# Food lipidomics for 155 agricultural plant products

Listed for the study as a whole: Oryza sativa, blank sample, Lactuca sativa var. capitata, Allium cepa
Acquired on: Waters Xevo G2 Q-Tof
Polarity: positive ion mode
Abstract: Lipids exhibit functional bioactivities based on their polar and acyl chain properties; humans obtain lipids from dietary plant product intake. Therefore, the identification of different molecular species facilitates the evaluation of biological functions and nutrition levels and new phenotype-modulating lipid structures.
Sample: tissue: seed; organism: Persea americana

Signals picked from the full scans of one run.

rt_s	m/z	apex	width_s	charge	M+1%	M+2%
458	706.6425	5.5e2	6	-	-	-
458	290.2860	3.9e2	5	-	-	-
459	536.4396	1.5e3	10	1	47	-
459	792.7068	1.3e3	6	1	55	-
459	171.1492	7.7e2	7	-	-	-
459	273.2574	7.3e2	7	-	-	-
459	602.5884	6.8e2	3	-	-	-
459	913.7895	5.6e2	4	-	-	-
459	183.1476	5.4e2	12	-	-	-
459	754.7078	4.7e2	5	-	-	-
459	603.5907	4.3e2	6	-	-	-
459	971.8269	3.6e2	11	-	-	-
460	604.6053	1.8e3	5	-	-	-
460	326.3042	1.8e3	7	-	-	-
460	934.7883	6.7e2	7	-	-	-
460	1057.3061	5.8e2	4	-	-	-
461	915.6724	1.6e3	6	-	-	-
461	1054.3010	7.3e2	6	-	-	-
461	983.8107	5.6e2	7	-	-	-
461	139.1205	3.3e2	12	-	-	-
462	951.7858	1.2e3	7	-	-	-
462	895.6519	9.8e2	7	-	-	-
462	860.7536	5.9e2	13	-	-	-
462	982.8073	5.6e2	7	-	-	-
462	996.8440	4.9e2	8	-	-	-
462	978.8091	4.3e2	5	-	-	-
464	968.7972	1.4e3	5	-	-	-
464	917.7014	6.5e2	6	-	-	-
464	859.7881	4.7e2	14	-	-	-
465	861.6886	1.3e3	7	1	86	-
465	780.7080	7.6e2	9	-	-	-
466	996.3305	7.4e2	9	-	-	-
466	877.6617	5.7e2	9	-	-	-
466	760.5941	3.2e2	20	-	-	-
468	864.6899	1.7e3	5	-	-	-
468	998.8446	1.1e3	8	1	57	-
468	961.8301	9.0e2	12	-	-	-
468	972.8285	7.7e2	18	-	-	-
468	781.7169	6.1e2	9	-	-	-
468	972.6242	4.7e2	8	-	-	-
468	111.0894	3.3e2	13	-	-	-
469	972.5997	1.3e3	4	-	-	-
469	925.7722	1.0e3	10	-	-	-
469	953.8069	6.7e2	10	-	-	-
469	850.7066	6.5e2	8	-	-	-
469	996.7911	4.1e2	10	-	-	-
469	171.1445	3.9e2	14	-	-	-
470	887.7071	1.7e3	8	-	-	-
470	915.7770	1.3e3	9	-	-	-
470	998.8531	6.8e2	9	1	92	-
470	706.6535	4.8e2	8	-	-	-
472	992.8265	8.5e2	8	-	-	-
472	768.7142	7.1e2	11	-	-	-
473	644.5908	5.6e2	6	-	-	-
473	807.7267	4.7e2	11	-	-	-
474	944.7855	1.0e3	10	1	64	-
474	877.7146	9.3e2	7	-	-	-
474	769.7072	4.8e2	8	-	-	-
474	981.7825	4.6e2	9	-	-	-
475	1000.8560	1.5e3	12	-	-	-
475	892.6968	8.4e2	8	-	-	-
475	171.1493	4.2e2	14	-	-	-
477	690.5101	6.9e2	7	-	-	-
477	1001.8782	4.9e2	13	-	-	-
477	959.8211	4.6e2	11	-	-	-
477	955.8267	3.8e2	7	-	-	-
479	794.7220	1.3e3	10	1	63	-
479	1027.8886	1.1e3	9	-	-	-
479	953.7637	5.8e2	10	-	-	-
479	955.7953	5.6e2	11	-	-	-
479	971.8199	5.3e2	10	-	-	-
479	985.8180	4.7e2	19	-	-	-
480	125.1064	5.7e2	12	-	-	-
480	898.6569	4.7e2	15	-	-	-
482	835.7320	4.7e2	10	-	-	-
484	950.8367	9.3e2	8	1	31	-
484	909.7537	7.0e2	9	-	-	-
484	905.7052	3.7e2	8	-	-	-
486	889.7223	1.5e3	8	-	-	-
486	976.8482	1.3e3	10	1	53	36
486	391.2960	6.4e2	16	-	-	-
486	783.7199	5.8e2	10	-	-	-
489	149.9313	1.1e3	50	-	-	-
489	188.9597	6.8e2	18	-	-	-
489	1001.8368	6.8e2	19	-	-	-
489	984.7895	6.2e2	12	-	-	-
489	903.7918	4.9e2	14	-	-	-
489	980.8304	3.9e2	20	1	96	-
491	951.8227	1.2e3	12	-	-	-
491	946.8195	1.0e3	10	-	-	-
491	948.8031	9.9e2	10	-	-	-
491	961.8197	5.2e2	10	-	-	-
493	990.8563	1.4e3	11	-	-	-
493	917.8042	8.7e2	12	-	-	-
493	960.7994	5.7e2	10	-	-	-
494	855.7414	8.6e2	10	-	-	-
494	872.5541	7.4e2	10	-	-	-
494	947.8061	7.4e2	16	-	-	-
494	974.8384	6.6e2	18	-	-	-
498	796.7422	1.4e3	15	-	-	-
498	391.2852	1.0e3	27	-	-	-
498	986.8441	1.0e3	13	-	-	-
498	973.8085	3.7e2	16	-	-	-
500	190.9601	7.4e2	32	-	-	-
500	969.8078	7.3e2	13	-	-	-
502	970.8439	6.7e2	15	-	-	-
502	128.1078	5.3e2	21	-	-	-
502	972.8381	5.3e2	12	-	-	-
502	994.8653	4.0e2	8	-	-	-
502	837.7436	3.6e2	13	-	-	-
504	952.8335	1.8e3	15	1	66	-
504	981.8359	5.3e2	15	-	-	-
504	998.8449	3.4e2	17	-	-	-
506	979.8831	1.1e3	13	-	-	-
506	996.8565	9.9e2	9	-	-	-
506	279.1612	3.6e2	27	-	-	-
508	575.4957	7.7e2	20	-	-	-
508	905.8286	7.0e2	8	-	-	-
508	995.8512	6.8e2	17	-	-	-
508	979.8341	6.3e2	13	-	-	-
508	156.1379	3.5e2	13	-	-	-
510	810.7501	1.7e3	19	1	44	-
510	992.8655	9.9e2	15	-	-	-
510	933.8273	8.4e2	10	-	-	-
510	931.8475	8.3e2	20	-	-	-
510	575.5079	7.7e2	13	-	-	-
510	111.0906	7.3e2	11	-	-	-
510	973.8427	5.7e2	11	-	-	-
510	980.8735	5.1e2	11	-	-	-
510	920.7920	5.0e2	11	-	-	-
511	948.8294	1.3e3	7	-	-	-
511	976.8567	9.3e2	5	-	-	-
511	881.7522	9.0e2	15	-	-	-
511	876.6538	8.7e2	12	-	-	-
511	811.7357	6.9e2	13	-	-	-
511	908.7716	3.7e2	15	-	-	-
513	962.8405	6.6e2	12	-	-	-
515	1002.8743	4.9e2	10	-	-	-
515	975.8532	4.2e2	17	-	-	-
517	921.7325	1.6e3	5	-	-	-
517	971.8501	1.6e3	11	1	61	-
517	1030.9059	1.5e3	7	1	53	-
517	1018.9017	7.5e2	9	-	-	-
517	988.8655	6.6e2	9	1	65	-
517	980.8300	5.0e2	17	-	-	-
517	125.1059	4.9e2	16	-	-	-
519	984.8400	6.5e2	10	1	40	-
519	183.1492	4.7e2	14	-	-	-
519	199.1697	4.0e2	13	-	-	-
519	985.8732	3.7e2	8	-	-	-
521	867.7358	7.0e2	6	-	-	-
521	948.7636	5.7e2	12	-	-	-
521	982.8290	4.3e2	20	-	-	-
522	947.7472	1.3e3	7	-	-	-
522	983.8595	7.0e2	10	-	-	-
522	167.0336	4.6e2	17	-	-	-
523	956.8567	1.3e3	5	-	-	-
523	913.7827	9.1e2	8	-	-	-
523	149.0256	7.1e2	15	-	-	-
523	1015.8708	4.7e2	5	-	-	-
523	1001.8575	4.2e2	7	-	-	-
523	1044.9057	4.1e2	17	-	-	-
524	996.8723	1.4e3	15	1	87	55
524	996.8360	6.8e2	11	-	-	-
524	973.8526	4.8e2	5	-	-	-
524	207.1609	3.7e2	16	-	-	-
526	147.9302	1.3e3	58	-	-	-
527	301.2156	4.6e2	8	-	-	-
527	114.0904	3.3e2	13	-	-	-
529	957.8264	1.4e3	6	1	64	-
529	993.8556	1.3e3	11	-	-	-
529	865.8027	1.3e3	8	-	-	-
529	871.7157	1.1e3	6	-	-	-
529	908.8187	7.9e2	8	-	-	-
529	981.8661	6.7e2	14	1	96	-
529	938.8257	6.5e2	10	-	-	-
529	924.8374	5.0e2	8	-	-	-
529	925.8108	4.5e2	6	-	-	-
530	577.5188	1.4e3	11	-	-	-
532	897.7307	1.6e3	8	1	59	-
532	950.8379	1.0e3	10	-	-	-
532	934.8523	7.4e2	13	-	-	-
532	199.1741	4.4e2	13	-	-	-
532	899.7902	3.3e2	14	-	-	-
534	839.7840	3.9e2	10	-	-	-
534	690.5038	3.9e2	10	-	-	-
536	960.8586	1.1e3	7	-	-	-
536	976.8730	7.8e2	11	-	-	-
536	603.5321	6.5e2	10	-	-	-
536	151.1238	3.4e2	17	-	-	-
537	973.8600	1.7e3	6	1	43	-
537	923.7461	1.3e3	7	1	77	-
537	932.8653	1.3e3	16	1	46	-
537	958.8529	1.2e3	14	-	-	-
537	959.8801	8.4e2	5	-	-	-
537	904.6912	4.1e2	7	-	-	-
539	1032.9144	1.8e3	11	-	-	-
539	978.8523	1.1e3	14	-	-	-
539	838.7873	5.9e2	9	-	-	-
539	977.8534	5.0e2	14	-	-	-
